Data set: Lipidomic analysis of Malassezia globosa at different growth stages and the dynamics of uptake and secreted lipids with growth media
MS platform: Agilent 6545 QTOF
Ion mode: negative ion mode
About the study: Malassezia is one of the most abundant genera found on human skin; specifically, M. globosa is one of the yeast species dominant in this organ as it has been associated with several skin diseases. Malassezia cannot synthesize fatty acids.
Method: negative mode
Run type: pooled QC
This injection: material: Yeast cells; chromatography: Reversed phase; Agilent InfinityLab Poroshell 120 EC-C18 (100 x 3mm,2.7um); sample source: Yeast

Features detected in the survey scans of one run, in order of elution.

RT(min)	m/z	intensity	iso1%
22.07	187.004	2.8e3	-
22.07	659.401	2.6e3	-
22.07	297.048	2.4e3	-
22.07	452.295	1.7e3	-
22.07	1442.191	1.5e3	77
22.07	1560.124	1.2e3	93
22.07	272.985	1.0e3	-
22.07	428.271	2.9e3	-
22.07	145.048	2.5e3	-
22.07	763.603	2.5e3	30
22.07	105.017	2.3e3	-
22.07	472.317	1.7e3	-
22.07	1455.337	1.2e3	54
22.07	255.233	1.2e3	-
22.07	247.062	1.1e3	-
22.07	1439.192	1.1e3	-
22.07	313.218	1.1e3	-
22.08	291.052	3.0e3	-
22.08	453.290	1.6e3	-
22.08	134.895	1.6e3	-
22.08	413.309	1.5e3	-
22.08	1527.356	1.4e3	-
22.08	1277.102	1.3e3	-
22.08	399.294	1.3e3	-
22.08	415.308	2.0e3	-
22.08	509.317	1.8e3	-
22.08	232.013	1.8e3	-
22.08	1441.191	1.7e3	-
22.08	371.067	1.6e3	-
22.08	502.364	1.3e3	-
22.08	1843.147	1.3e3	113
22.08	1503.154	1.2e3	-
22.09	461.330	1.5e3	-
22.09	500.365	1.3e3	-
22.09	205.052	1.3e3	-
22.09	1781.180	1.1e3	132
22.09	527.448	2.1e3	-
22.09	415.320	2.1e3	-
22.09	1279.102	1.3e3	67
22.09	403.268	1.1e3	-
22.10	186.007	2.2e3	-
22.10	446.321	1.5e3	-
22.10	1723.213	1.5e3	-
22.10	487.362	1.4e3	-
22.11	115.002	2.1e3	-
22.11	769.623	1.3e3	-
22.13	167.038	1.2e3	-
22.13	203.017	1.0e3	-
22.14	1583.383	1.3e3	-
22.14	225.026	1.0e3	-
22.16	1058.726	1.6e3	45
22.16	461.330	1.2e3	-
22.17	1866.462	1.4e3	98
22.17	1882.454	1.1e3	69
22.17	1678.429	1.1e3	97
22.17	315.077	1.0e3	-
22.17	1839.461	1.3e3	145
22.18	1056.729	3.3e3	105
22.18	1907.455	2.9e3	140
22.18	314.081	2.6e3	-
22.18	1995.454	1.1e3	-
22.18	1744.421	2.1e3	-
22.18	1059.226	1.2e3	-
22.19	1055.726	1.1e3	186
22.19	1722.419	1.1e3	59
22.19	149.010	2.0e3	-
22.23	1057.233	1.1e3	-
22.23	190.019	1.4e3	-
22.24	128.999	1.3e3	-
22.29	113.003	1.9e3	-
22.31	132.867	1.7e3	-
22.31	955.971	1.3e3	-
22.34	490.314	1.1e3	-
22.37	415.315	1.6e3	-
22.38	297.048	1.8e3	-
22.39	1715.369	1.7e3	133
22.39	371.067	1.1e3	-
22.40	1601.379	1.7e3	-
22.40	1602.375	3.3e3	111
22.40	1601.373	2.1e3	-
22.41	1717.369	2.6e3	90
22.41	462.312	1.2e3	-
22.45	529.321	1.0e3	-
22.45	514.326	2.8e3	-
22.47	530.321	1.4e3	-
22.48	532.319	1.1e3	-
22.48	143.901	1.8e3	-
22.49	191.016	1.3e3	-
22.50	415.309	1.6e3	-
22.50	501.308	1.1e3	-
22.51	825.630	1.1e3	-
22.53	163.004	1.2e3	-
22.53	309.176	1.1e3	-
22.53	513.329	1.2e3	-
22.53	161.005	1.1e3	-
22.54	102.005	1.3e3	-
22.55	531.318	1.9e3	-
22.57	490.315	1.1e3	-
22.58	118.996	1.3e3	-
22.58	485.317	2.9e3	-
22.62	1981.471	2.4e3	148
22.63	1096.230	1.1e3	106
22.63	147.009	1.5e3	-
22.63	146.012	1.2e3	-
22.64	1095.235	1.8e3	78
22.64	167.038	1.2e3	-
22.65	115.002	1.9e3	-
22.66	1915.482	2.8e3	105
22.66	415.314	1.6e3	-
22.67	149.009	1.9e3	-
22.67	399.313	1.3e3	-
22.67	1913.479	1.3e3	151
22.67	764.605	1.1e3	-
22.67	460.333	1.1e3	-
22.68	416.325	1.9e3	-
22.68	1784.180	1.4e3	-
22.68	1601.372	1.3e3	-
22.68	274.060	1.2e3	-
22.68	1606.372	1.0e3	-
22.68	1844.144	1.3e3	98
22.68	1724.214	1.3e3	-
22.68	1722.213	1.1e3	-
22.68	1827.430	1.0e3	69
22.69	1791.440	2.5e3	-
22.69	191.001	2.1e3	-
22.69	461.329	1.6e3	-
22.69	1749.446	1.6e3	142
22.69	133.010	1.5e3	-
22.69	1833.486	2.3e3	160
22.69	201.056	1.3e3	-
22.69	1779.434	1.2e3	102
22.69	1790.440	1.2e3	-
22.69	1705.440	1.1e3	157
22.70	1818.439	2.7e3	-
22.70	529.465	2.2e3	37
22.70	104.021	2.2e3	-
22.70	134.894	2.2e3	-
22.70	527.449	2.2e3	-
22.70	132.014	1.6e3	-
22.70	313.218	1.4e3	-
22.70	203.016	1.1e3	-
22.70	1725.218	1.1e3	-
22.70	217.052	1.1e3	-
22.70	1782.182	1.1e3	135
22.70	543.444	1.1e3	-
22.70	713.623	1.1e3	-
22.70	783.563	1.1e3	-
22.70	200.059	1.0e3	-
22.70	233.009	2.6e3	-
22.70	1753.445	2.4e3	61
22.70	186.007	2.1e3	-
22.70	371.067	2.0e3	-
22.70	1602.374	1.8e3	122
22.70	1176.782	1.6e3	-
22.70	399.294	1.4e3	-
22.70	1723.214	1.1e3	-
22.70	1655.403	1.1e3	128
22.70	1278.103	1.1e3	108
22.71	290.055	3.3e3	-
22.71	204.000	3.1e3	-
22.71	566.383	2.5e3	-
22.71	415.320	1.8e3	-
22.71	261.004	1.5e3	-
22.71	305.049	1.4e3	-
22.71	1843.146	1.2e3	-
22.72	145.049	3.2e3	-
22.72	428.272	2.6e3	-
22.72	105.017	2.6e3	-
22.72	475.314	1.2e3	-
22.72	1454.333	1.2e3	-
22.72	1528.355	1.1e3	108
22.72	501.363	3.1e3	-
22.72	430.272	2.3e3	-
22.72	203.000	1.3e3	-
22.72	1785.178	1.3e3	-
22.72	156.014	1.2e3	-
22.72	272.984	1.1e3	-
22.72	764.600	1.0e3	-
22.73	659.401	2.3e3	-
22.73	275.057	1.8e3	-
22.73	144.052	1.6e3	-
22.73	247.062	1.2e3	-
22.74	232.012	2.3e3	-
22.74	413.309	1.7e3	-
22.74	509.317	1.6e3	-
22.74	187.004	2.8e3	-
22.74	429.304	1.5e3	-
22.74	502.366	1.3e3	-
22.74	114.006	1.3e3	-
22.75	460.317	2.4e3	-
22.75	500.365	1.5e3	-
22.75	260.008	1.3e3	-
22.75	415.309	2.0e3	-
22.75	134.865	1.7e3	-
22.75	418.326	1.6e3	-
22.75	231.015	1.1e3	-
22.76	542.320	1.0e3	-
22.77	458.314	3.3e3	-
22.77	453.291	2.0e3	-
22.77	414.312	1.5e3	-
